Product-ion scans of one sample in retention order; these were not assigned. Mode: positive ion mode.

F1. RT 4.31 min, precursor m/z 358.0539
100.091 (7), 111.076 (87), 112.089 (2), 128.015 (12), 129.046 (2), 146.092 (6), 153.018 (100), 154.038 (3), 213.020 (3), 228.979 (3), 231.134 (2), 238.095 (2), 256.052 (3), 316.071 (7), 324.125 (2), 338.183 (5), 339.040 (6), 341.052 (3)

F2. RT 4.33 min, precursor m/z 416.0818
168.012 (5), 211.043 (4), 271.035 (100), 272.044 (10), 296.026 (2), 356.050 (63), 357.070 (11), 385.068 (1), 397.128 (1)

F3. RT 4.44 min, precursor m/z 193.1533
105.047 (66), 131.174 (35), 150.845 (40), 151.928 (29), 162.990 (15), 168.844 (52), 172.958 (100), 174.118 (40), 174.928 (41), 191.147 (63)

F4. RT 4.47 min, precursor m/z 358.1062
111.048 (39), 128.049 (10), 153.014 (100), 188.957 (13), 265.193 (9), 281.106 (9), 282.959 (13), 293.245 (13), 310.121 (11), 311.068 (8), 313.043 (15), 315.953 (10), 328.016 (9), 338.116 (21), 339.079 (23), 340.090 (11), 341.090 (26), 342.167 (16)

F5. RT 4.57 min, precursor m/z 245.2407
120.081 (100), 131.046 (4), 144.928 (4), 147.050 (2), 152.115 (2), 165.147 (2), 166.991 (2), 183.107 (12), 189.053 (2), 198.986 (4), 200.054 (7), 215.108 (8), 217.102 (68), 218.865 (1), 225.036 (3), 226.086 (3), 227.038 (1), 228.105 (4)

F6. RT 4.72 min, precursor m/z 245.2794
120.042 (90), 145.866 (12), 165.033 (24), 175.090 (14), 183.051 (10), 184.106 (14), 190.991 (16), 198.977 (7), 200.080 (10), 210.210 (14), 214.029 (16), 215.133 (7), 217.122 (100), 224.940 (11), 225.962 (21), 227.839 (20), 228.110 (12), 228.990 (13)

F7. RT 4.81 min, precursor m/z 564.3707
303.021 (11), 322.224 (12), 358.148 (7), 435.293 (22), 499.976 (6), 501.124 (8), 503.008 (9), 519.148 (14), 527.233 (8), 528.048 (11), 529.203 (16), 530.089 (7), 537.174 (11), 544.997 (7), 545.196 (10), 546.029 (15), 547.194 (100), 548.369 (60)

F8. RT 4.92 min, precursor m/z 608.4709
542.144 (6), 545.077 (10), 546.775 (7), 547.056 (7), 563.033 (6), 570.711 (7), 571.012 (6), 572.134 (7), 573.078 (13), 573.800 (6), 577.076 (9), 589.141 (27), 590.244 (12), 590.763 (9), 591.220 (100), 592.025 (8), 592.250 (9), 593.220 (6)

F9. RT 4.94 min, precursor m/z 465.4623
171.102 (14), 199.085 (10), 300.077 (4), 306.103 (5), 323.322 (4), 348.118 (6), 380.200 (5), 403.846 (4), 404.085 (4), 420.914 (7), 428.012 (4), 429.169 (59), 430.170 (17), 433.184 (4), 446.116 (15), 447.177 (100), 448.162 (28), 449.218 (10)

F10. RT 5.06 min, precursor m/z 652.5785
575.174 (16), 589.160 (14), 591.189 (9), 592.186 (16), 601.173 (9), 614.891 (12), 615.222 (14), 615.935 (20), 617.085 (18), 619.151 (33), 620.204 (10), 621.181 (16), 632.838 (9), 633.076 (26), 633.266 (16), 634.110 (29), 635.224 (100), 636.217 (25)

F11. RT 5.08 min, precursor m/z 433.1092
195.099 (33), 196.157 (6), 223.103 (100), 224.101 (12), 249.072 (2), 251.067 (39), 252.045 (4), 269.074 (4), 372.040 (3), 390.814 (2), 396.033 (3), 397.129 (14), 398.090 (4), 400.022 (2), 413.104 (9), 414.113 (8), 415.150 (37), 416.095 (11)

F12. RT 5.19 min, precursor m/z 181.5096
119.043 (48), 121.053 (38), 125.147 (76), 147.928 (40), 163.183 (100)

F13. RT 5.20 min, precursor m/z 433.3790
195.130 (48), 196.038 (5), 223.115 (100), 224.111 (20), 251.058 (53), 252.104 (12), 341.912 (25), 342.913 (39), 343.425 (10), 343.904 (11), 344.901 (12), 396.203 (5), 397.151 (18), 399.226 (6), 414.184 (18), 415.110 (44), 416.120 (21), 417.170 (17)

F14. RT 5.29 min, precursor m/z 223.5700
129.105 (2), 144.994 (4), 147.075 (12), 151.047 (1), 153.060 (3), 160.984 (2), 163.211 (2), 173.005 (6), 177.096 (10), 177.962 (2), 179.093 (26), 180.029 (2), 181.016 (2), 191.011 (8), 192.006 (2), 195.057 (4), 205.041 (100), 206.014 (13)

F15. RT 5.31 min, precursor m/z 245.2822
125.011 (6), 125.959 (47), 168.990 (78), 170.014 (86), 174.959 (34), 183.074 (9), 184.048 (13), 188.111 (13), 216.991 (73), 218.178 (100), 226.116 (63), 227.833 (31), 228.892 (13)

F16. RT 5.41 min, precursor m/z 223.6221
119.157 (2), 134.964 (2), 145.047 (3), 146.010 (2), 147.062 (11), 148.084 (3), 151.133 (3), 172.997 (5), 177.075 (9), 179.049 (26), 180.068 (5), 181.048 (13), 182.079 (3), 190.991 (10), 192.012 (3), 195.074 (2), 205.036 (100), 206.035 (17)

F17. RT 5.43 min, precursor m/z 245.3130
120.110 (100), 133.084 (18), 154.022 (19), 155.959 (14), 170.001 (18), 172.919 (21), 182.907 (31), 183.105 (19), 185.160 (16), 186.016 (24), 197.038 (14), 198.077 (17), 214.866 (18), 217.075 (52), 217.897 (16), 225.082 (38), 225.958 (19), 227.101 (76)

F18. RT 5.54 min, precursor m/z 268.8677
139.048 (49), 141.051 (17), 161.081 (10), 177.051 (10), 181.050 (36), 185.013 (12), 189.114 (9), 191.083 (25), 193.077 (10), 205.071 (25), 207.047 (100), 208.071 (10), 209.065 (30), 219.058 (35), 225.071 (14), 233.085 (14), 237.083 (14), 251.084 (34)

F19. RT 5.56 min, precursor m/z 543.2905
202.130 (18), 278.080 (20), 289.018 (5), 338.055 (17), 339.072 (4), 341.234 (7), 398.078 (100), 399.067 (15), 483.142 (10), 484.121 (7), 506.011 (5), 507.171 (5), 515.246 (4), 524.187 (5), 525.193 (12), 526.052 (11), 527.146 (6), 535.116 (4)

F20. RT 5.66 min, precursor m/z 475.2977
167.105 (4), 168.150 (2), 195.134 (45), 196.224 (6), 223.110 (100), 224.058 (13), 251.053 (48), 252.088 (11), 329.147 (2), 411.131 (2), 437.998 (2), 439.139 (41), 440.120 (10), 455.333 (5), 456.085 (2), 457.155 (74), 458.189 (16), 459.190 (6)

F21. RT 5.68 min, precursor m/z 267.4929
139.056 (35), 167.013 (20), 179.058 (5), 191.092 (4), 192.050 (4), 193.098 (5), 194.998 (7), 205.154 (7), 206.051 (4), 207.053 (43), 207.991 (4), 220.070 (4), 224.056 (17), 225.048 (100), 226.043 (4), 237.140 (5), 248.003 (5), 249.074 (21)

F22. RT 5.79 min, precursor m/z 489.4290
181.079 (5), 209.166 (39), 210.083 (5), 237.116 (100), 238.114 (15), 239.090 (2), 265.095 (32), 266.138 (5), 266.736 (2), 283.087 (2), 373.120 (2), 383.148 (2), 453.145 (15), 454.143 (5), 470.314 (1), 471.152 (50), 472.170 (10), 473.119 (4)

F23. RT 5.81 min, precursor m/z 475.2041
166.924 (8), 195.118 (49), 196.197 (10), 223.111 (100), 224.093 (12), 251.073 (33), 427.192 (14), 437.225 (25), 438.244 (11), 439.152 (39), 440.166 (18), 444.106 (7), 455.204 (88), 456.159 (32), 456.655 (8), 457.156 (82), 458.126 (26), 459.269 (28)

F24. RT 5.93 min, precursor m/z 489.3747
181.105 (3), 209.135 (40), 210.133 (6), 237.107 (100), 238.151 (17), 265.109 (23), 266.134 (3), 266.965 (2), 297.136 (2), 435.249 (3), 445.137 (4), 453.139 (25), 454.213 (4), 455.152 (4), 470.168 (7), 471.152 (59), 472.055 (8), 472.285 (6)

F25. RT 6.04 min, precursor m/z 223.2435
121.093 (2), 132.990 (2), 134.959 (5), 145.030 (2), 146.989 (14), 151.160 (2), 152.942 (4), 160.910 (2), 165.959 (2), 177.034 (9), 179.031 (4), 179.990 (2), 181.047 (100), 186.233 (2), 191.074 (7), 197.929 (4), 203.092 (4), 205.041 (39)

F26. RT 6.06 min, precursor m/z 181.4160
120.053 (15), 125.897 (28), 136.018 (22), 151.017 (6), 152.084 (9), 161.146 (16), 162.962 (100)

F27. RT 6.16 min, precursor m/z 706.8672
341.179 (1), 366.226 (2), 367.366 (2), 380.349 (7), 381.247 (2), 396.145 (2), 398.329 (41), 399.323 (20), 442.372 (2), 460.214 (5), 528.380 (2), 534.991 (1), 560.336 (100), 561.315 (39), 562.372 (5), 645.121 (2), 671.966 (1), 690.229 (1)

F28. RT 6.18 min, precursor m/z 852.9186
380.271 (3), 381.179 (1), 398.318 (19), 399.336 (4), 560.420 (2), 577.273 (2), 706.392 (100), 707.402 (39), 708.402 (8), 787.917 (2), 790.608 (1), 816.012 (1), 816.318 (1), 817.271 (1), 832.309 (2), 833.146 (3), 834.176 (2), 850.405 (2)

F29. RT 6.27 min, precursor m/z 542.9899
278.931 (6), 294.989 (4), 296.003 (3), 322.967 (12), 323.971 (4), 324.977 (100), 325.965 (18), 327.012 (2), 442.039 (2), 495.131 (2), 497.016 (2), 499.016 (10), 499.999 (3), 513.243 (4), 515.005 (8), 523.133 (2), 525.028 (5), 526.082 (5)

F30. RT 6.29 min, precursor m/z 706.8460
380.237 (18), 396.159 (11), 398.335 (81), 399.294 (14), 442.092 (18), 457.160 (20), 460.191 (33), 546.172 (11), 560.365 (100), 561.348 (51), 644.934 (10), 646.897 (10), 670.193 (14), 687.182 (23), 688.172 (32), 688.428 (10), 689.273 (18), 690.211 (22)

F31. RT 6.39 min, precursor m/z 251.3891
111.073 (33), 131.161 (16), 139.038 (98), 160.005 (10), 161.019 (23), 163.105 (12), 167.008 (76), 168.049 (88), 169.058 (9), 173.077 (8), 174.079 (9), 175.090 (8), 191.053 (28), 193.086 (28), 205.120 (23), 208.061 (11), 209.071 (100), 233.143 (41)

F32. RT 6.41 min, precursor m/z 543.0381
278.930 (10), 291.080 (8), 292.099 (14), 322.978 (8), 324.962 (100), 325.958 (15), 417.112 (12), 419.161 (8), 483.083 (7), 498.999 (13), 513.216 (9), 515.143 (10), 523.187 (21), 524.171 (20), 525.060 (18), 525.977 (9), 526.209 (10), 527.199 (12)

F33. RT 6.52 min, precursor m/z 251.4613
111.107 (13), 139.024 (49), 141.113 (13), 145.073 (9), 149.051 (7), 151.007 (8), 161.129 (8), 163.053 (8), 167.049 (17), 167.998 (26), 173.068 (7), 187.179 (7), 191.054 (10), 205.055 (25), 208.067 (17), 209.043 (57), 210.120 (8), 233.052 (100)

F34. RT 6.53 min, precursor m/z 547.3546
208.016 (2), 232.926 (7), 234.990 (6), 292.921 (6), 294.881 (5), 299.979 (4), 301.955 (2), 333.024 (2), 334.965 (2), 359.986 (20), 360.968 (6), 362.004 (8), 420.017 (100), 421.020 (20), 421.989 (40), 460.056 (10), 461.075 (2), 462.032 (8)

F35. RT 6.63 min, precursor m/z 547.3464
207.957 (2), 232.968 (8), 234.930 (5), 292.951 (4), 294.904 (3), 299.985 (3), 332.908 (2), 334.898 (2), 360.025 (22), 361.043 (3), 362.023 (9), 420.005 (100), 421.012 (15), 422.030 (35), 460.039 (12), 461.057 (3), 462.031 (4), 529.169 (2)

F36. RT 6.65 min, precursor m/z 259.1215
121.116 (16), 133.115 (10), 160.116 (16), 163.052 (13), 171.022 (14), 174.991 (15), 187.128 (27), 188.928 (18), 190.903 (23), 195.147 (28), 202.991 (19), 211.053 (13), 213.044 (18), 213.994 (13), 216.924 (48), 239.180 (54), 240.138 (21), 241.012 (100)

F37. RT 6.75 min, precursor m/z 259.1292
158.098 (37), 168.937 (25), 173.190 (49), 183.053 (31), 186.984 (33), 197.926 (40), 199.008 (30), 203.173 (35), 215.158 (36), 215.959 (40), 229.061 (38), 230.069 (52), 237.210 (31), 239.035 (100), 240.127 (46), 240.927 (80), 242.085 (50), 243.888 (30)

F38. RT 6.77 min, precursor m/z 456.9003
189.071 (6), 279.116 (26), 280.090 (5), 281.125 (24), 309.155 (10), 327.169 (7), 349.147 (7), 367.125 (18), 368.108 (6), 385.147 (8), 401.264 (6), 403.284 (6), 419.211 (29), 421.232 (12), 437.234 (100), 438.225 (32), 439.249 (27), 440.231 (8)

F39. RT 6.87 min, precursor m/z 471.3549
279.143 (19), 281.131 (15), 296.065 (10), 307.123 (11), 308.074 (10), 323.161 (13), 325.167 (16), 383.167 (10), 417.173 (16), 423.269 (14), 434.252 (10), 435.191 (41), 436.233 (17), 437.188 (10), 452.251 (24), 453.215 (100), 454.218 (29), 455.223 (23)

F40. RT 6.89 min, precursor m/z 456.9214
191.048 (10), 225.059 (9), 265.104 (11), 279.104 (13), 283.114 (19), 305.086 (13), 327.154 (10), 349.159 (10), 367.166 (11), 385.068 (10), 403.222 (21), 419.229 (26), 420.193 (10), 421.232 (47), 437.215 (100), 438.194 (37), 439.220 (100), 440.185 (23)

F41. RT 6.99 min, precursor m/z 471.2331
199.070 (7), 267.146 (8), 279.100 (11), 295.113 (10), 341.152 (7), 417.228 (12), 423.143 (7), 425.182 (22), 426.201 (8), 433.213 (8), 435.217 (51), 436.242 (12), 437.247 (8), 451.210 (45), 452.155 (26), 453.231 (100), 454.176 (26), 455.223 (10)

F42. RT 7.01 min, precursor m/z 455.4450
243.093 (6), 279.108 (7), 281.103 (15), 282.116 (6), 297.151 (11), 307.122 (6), 321.262 (7), 327.153 (7), 367.101 (9), 393.254 (7), 401.241 (9), 407.185 (8), 419.144 (21), 420.150 (7), 436.187 (19), 437.213 (100), 438.257 (21), 439.190 (21)

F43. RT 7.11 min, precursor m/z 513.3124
317.066 (20), 318.101 (6), 329.162 (6), 330.191 (2), 369.213 (2), 387.153 (100), 388.149 (23), 403.173 (2), 404.144 (4), 443.123 (15), 444.166 (2), 453.177 (2), 455.202 (9), 456.175 (4), 494.191 (4), 495.205 (11), 496.238 (3), 497.257 (4)

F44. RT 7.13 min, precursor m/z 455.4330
279.038 (11), 281.111 (17), 283.058 (8), 291.167 (10), 297.084 (12), 309.164 (8), 311.148 (9), 327.175 (10), 339.164 (13), 403.215 (8), 409.164 (11), 419.213 (29), 420.246 (12), 421.255 (16), 436.182 (26), 437.191 (100), 438.222 (28), 439.205 (16)

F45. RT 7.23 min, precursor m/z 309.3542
135.121 (8), 137.019 (9), 147.092 (12), 159.125 (5), 173.057 (6), 175.020 (5), 177.028 (6), 181.106 (9), 191.076 (6), 227.110 (7), 237.110 (28), 238.117 (5), 255.144 (25), 256.138 (8), 273.126 (100), 274.146 (20), 291.141 (78), 292.117 (10)

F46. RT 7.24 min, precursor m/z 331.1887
160.977 (5), 165.108 (4), 217.085 (3), 231.077 (3), 248.179 (4), 249.241 (4), 251.105 (5), 268.214 (20), 283.307 (8), 284.200 (4), 286.186 (6), 295.121 (4), 311.164 (23), 311.697 (6), 312.230 (100), 313.193 (35), 314.229 (19), 321.709 (5)

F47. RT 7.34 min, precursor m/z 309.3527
121.123 (11), 135.048 (14), 137.071 (28), 147.033 (16), 159.068 (16), 161.111 (12), 164.974 (12), 177.124 (9), 185.081 (10), 191.083 (9), 213.082 (17), 227.112 (12), 237.128 (19), 255.109 (26), 262.150 (13), 273.117 (91), 290.141 (11), 291.157 (100)

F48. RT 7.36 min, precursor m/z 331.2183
166.834 (2), 203.029 (3), 266.263 (20), 267.140 (2), 268.176 (4), 271.017 (2), 283.198 (7), 284.212 (19), 285.141 (2), 293.179 (3), 294.240 (8), 295.092 (3), 296.182 (2), 311.140 (8), 312.189 (100), 313.275 (18), 314.225 (15), 329.061 (2)

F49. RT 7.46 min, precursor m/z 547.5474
292.864 (2), 295.036 (4), 299.970 (7), 342.009 (5), 344.126 (2), 360.001 (35), 361.013 (8), 361.989 (20), 378.011 (2), 385.212 (5), 403.996 (2), 420.007 (100), 421.047 (15), 422.015 (44), 487.033 (6), 522.028 (2), 529.190 (4), 530.249 (2)

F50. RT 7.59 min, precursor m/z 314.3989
121.116 (3), 177.040 (3), 200.210 (5), 219.084 (5), 233.250 (5), 243.271 (3), 250.184 (51), 251.270 (17), 252.178 (3), 253.178 (3), 268.238 (93), 269.176 (15), 278.084 (5), 279.240 (3), 286.022 (3), 296.200 (100), 297.122 (17), 297.291 (8)

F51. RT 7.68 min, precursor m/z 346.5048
265.234 (1), 282.288 (5), 283.235 (1), 310.237 (13), 311.217 (5), 328.231 (100), 329.228 (24)

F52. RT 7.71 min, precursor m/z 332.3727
107.052 (1), 231.249 (1), 241.202 (8), 242.212 (1), 266.224 (49), 267.248 (18), 268.264 (7), 269.221 (1), 284.226 (100), 285.217 (45), 286.248 (5), 294.169 (2), 295.123 (2), 312.205 (51), 313.206 (19), 314.210 (9), 315.150 (1)

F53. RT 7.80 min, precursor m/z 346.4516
242.247 (1), 246.140 (1), 264.253 (2), 280.192 (2), 281.252 (9), 282.236 (8), 283.268 (3), 292.201 (1), 298.208 (4), 299.273 (16), 310.198 (13), 311.263 (4), 326.296 (7), 327.263 (32), 328.250 (100), 329.242 (21)

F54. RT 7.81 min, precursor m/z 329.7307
107.090 (2), 139.147 (1), 231.157 (1), 241.051 (4), 249.163 (2), 254.178 (2), 266.226 (58), 267.156 (11), 267.319 (1), 268.304 (5), 282.294 (4), 284.241 (100), 285.211 (11), 294.231 (3), 310.305 (9), 311.165 (5), 312.196 (46), 313.193 (7)

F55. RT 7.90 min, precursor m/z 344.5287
195.184 (2), 241.185 (8), 242.222 (2), 245.103 (2), 280.253 (33), 281.209 (13), 282.101 (4), 291.149 (5), 292.174 (2), 298.232 (38), 299.210 (7), 299.316 (1), 308.245 (2), 309.215 (9), 310.319 (2), 326.209 (100), 327.239 (20), 328.294 (5)

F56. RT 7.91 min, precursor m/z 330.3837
107.006 (3), 133.090 (3), 231.167 (2), 241.156 (3), 250.257 (3), 266.196 (46), 267.221 (9), 268.245 (4), 269.145 (2), 282.161 (3), 283.230 (2), 284.216 (100), 285.273 (21), 310.207 (10), 311.291 (8), 312.187 (49), 313.235 (11), 314.264 (2)

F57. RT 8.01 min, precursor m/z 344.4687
195.082 (1), 240.207 (20), 241.201 (11), 242.196 (4), 245.135 (2), 280.245 (34), 281.227 (18), 282.309 (7), 291.190 (6), 292.176 (1), 298.248 (51), 299.233 (8), 308.253 (5), 309.271 (7), 310.238 (3), 326.232 (100), 327.207 (17), 328.174 (3)

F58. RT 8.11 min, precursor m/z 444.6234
241.140 (1), 326.203 (6), 327.274 (2), 353.254 (2), 380.310 (10), 381.289 (2), 382.280 (2), 398.326 (100), 399.287 (26), 400.326 (7), 407.169 (2), 408.266 (2), 409.359 (1), 425.181 (4), 426.298 (53), 427.316 (11), 428.280 (4)

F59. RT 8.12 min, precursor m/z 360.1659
137.147 (2), 149.100 (3), 221.063 (2), 224.272 (2), 264.101 (3), 269.211 (3), 282.238 (7), 300.225 (3), 307.182 (2), 314.295 (7), 315.235 (3), 322.338 (2), 324.292 (59), 325.254 (19), 340.176 (11), 341.198 (5), 342.269 (100), 343.242 (21)

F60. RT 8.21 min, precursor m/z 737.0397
368.341 (10), 384.270 (7), 655.493 (5), 671.426 (7), 672.464 (5), 673.402 (4), 683.379 (36), 684.415 (11), 689.437 (5), 691.457 (5), 699.403 (31), 700.447 (18), 701.426 (63), 702.407 (21), 717.439 (100), 718.399 (43), 719.383 (62), 720.412 (18)

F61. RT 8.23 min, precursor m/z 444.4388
326.298 (8), 350.244 (5), 379.205 (4), 380.290 (18), 381.230 (6), 382.350 (7), 389.209 (5), 398.264 (100), 399.339 (24), 400.248 (9), 406.980 (5), 407.259 (13), 408.211 (14), 409.154 (6), 425.290 (40), 426.247 (74), 427.291 (25), 428.301 (6)

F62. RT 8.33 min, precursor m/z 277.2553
121.088 (22), 133.113 (17), 147.104 (18), 149.099 (26), 163.147 (15), 171.163 (15), 175.117 (37), 189.094 (14), 193.077 (15), 207.081 (46), 217.150 (46), 218.146 (13), 221.108 (18), 231.148 (38), 241.174 (86), 242.154 (14), 259.148 (100), 260.157 (16)

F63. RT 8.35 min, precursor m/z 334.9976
105.071 (2), 128.990 (3), 159.115 (1), 187.991 (2), 200.959 (1), 237.022 (1), 254.866 (2), 285.241 (1), 297.775 (4), 315.186 (9), 316.112 (4), 317.186 (100), 318.119 (12)

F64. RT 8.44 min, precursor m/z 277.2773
121.101 (37), 133.016 (19), 135.087 (15), 147.178 (17), 149.040 (23), 161.054 (24), 163.154 (19), 171.025 (15), 175.143 (28), 185.040 (17), 193.042 (18), 207.128 (45), 217.194 (59), 221.069 (18), 231.111 (19), 241.154 (69), 257.094 (27), 259.153 (100)

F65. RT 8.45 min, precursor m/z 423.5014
180.933 (15), 234.014 (13), 241.024 (23), 245.126 (28), 251.020 (18), 295.049 (18), 335.212 (28), 351.317 (18), 353.085 (22), 365.117 (13), 369.023 (25), 378.300 (14), 387.140 (19), 393.219 (15), 404.203 (39), 405.238 (100), 406.232 (37), 407.184 (44)

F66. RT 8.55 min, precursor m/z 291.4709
107.119 (13), 109.057 (40), 119.117 (13), 121.122 (33), 131.068 (12), 135.058 (18), 137.044 (94), 145.089 (17), 159.075 (21), 161.144 (12), 163.073 (58), 165.089 (24), 177.081 (12), 213.129 (10), 237.207 (17), 255.142 (13), 273.155 (100), 274.106 (11)

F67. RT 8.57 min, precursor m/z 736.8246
368.283 (5), 384.250 (4), 386.259 (3), 467.266 (3), 655.383 (10), 673.353 (9), 683.390 (32), 684.383 (10), 689.435 (3), 691.346 (3), 699.431 (15), 700.487 (5), 701.420 (100), 702.409 (17), 717.415 (27), 718.419 (10), 719.453 (58), 720.399 (11)

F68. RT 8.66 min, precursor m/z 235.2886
119.061 (17), 131.083 (28), 133.084 (11), 141.043 (9), 147.107 (27), 151.027 (11), 157.053 (31), 159.103 (100), 161.106 (11), 175.066 (61), 176.054 (15), 179.086 (10), 185.028 (43), 189.113 (71), 191.163 (47), 193.084 (17), 203.038 (48), 207.071 (22)

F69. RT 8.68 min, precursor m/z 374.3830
268.280 (6), 269.261 (2), 296.228 (7), 297.177 (2), 314.233 (100), 315.229 (20), 338.191 (3), 356.262 (16), 357.270 (4)

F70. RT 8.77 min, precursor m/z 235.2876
119.057 (13), 131.048 (11), 133.100 (9), 147.111 (39), 151.080 (9), 157.066 (36), 159.099 (91), 161.055 (15), 175.088 (39), 176.100 (33), 179.063 (15), 185.053 (50), 189.051 (100), 191.101 (98), 193.102 (28), 203.072 (51), 207.118 (30), 217.045 (14)

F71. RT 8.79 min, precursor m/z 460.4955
144.088 (1), 310.375 (1), 347.188 (2), 382.318 (15), 383.388 (3), 384.256 (1), 396.353 (7), 397.313 (2), 398.346 (2), 400.362 (3), 414.330 (3), 415.149 (7), 424.283 (22), 425.284 (5), 441.356 (4), 442.330 (100), 443.333 (31), 444.316 (4)

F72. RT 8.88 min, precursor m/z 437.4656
157.053 (5), 263.125 (5), 267.075 (8), 283.137 (9), 284.125 (5), 285.188 (6), 303.066 (100), 304.168 (7), 310.178 (5), 336.180 (8), 391.221 (9), 401.214 (6), 403.285 (12), 407.136 (7), 418.298 (8), 419.239 (29), 420.241 (12), 421.192 (11)

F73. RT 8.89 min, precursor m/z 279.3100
121.113 (22), 123.079 (12), 131.131 (20), 135.144 (23), 145.118 (16), 149.078 (27), 151.076 (12), 159.051 (14), 163.093 (23), 165.130 (14), 167.052 (29), 177.165 (13), 181.092 (27), 195.097 (13), 219.167 (24), 243.195 (100), 244.192 (11), 261.184 (73)

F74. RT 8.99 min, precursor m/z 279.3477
109.123 (20), 121.094 (32), 127.106 (72), 131.116 (20), 135.124 (53), 149.100 (39), 153.081 (27), 161.115 (17), 163.113 (32), 177.134 (19), 179.114 (19), 195.071 (19), 217.134 (22), 233.231 (30), 241.198 (30), 243.156 (40), 259.174 (41), 261.213 (100)

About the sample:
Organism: Fungi
MS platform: amaZon X
Study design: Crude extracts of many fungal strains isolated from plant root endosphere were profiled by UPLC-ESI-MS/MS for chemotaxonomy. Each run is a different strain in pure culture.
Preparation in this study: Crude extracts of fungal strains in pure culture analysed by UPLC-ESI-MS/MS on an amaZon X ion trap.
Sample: method: UPLC-ESI-MS/MS, amaZon X; material: crude extract of pure fungal culture; setting: root endosphere isolate
Data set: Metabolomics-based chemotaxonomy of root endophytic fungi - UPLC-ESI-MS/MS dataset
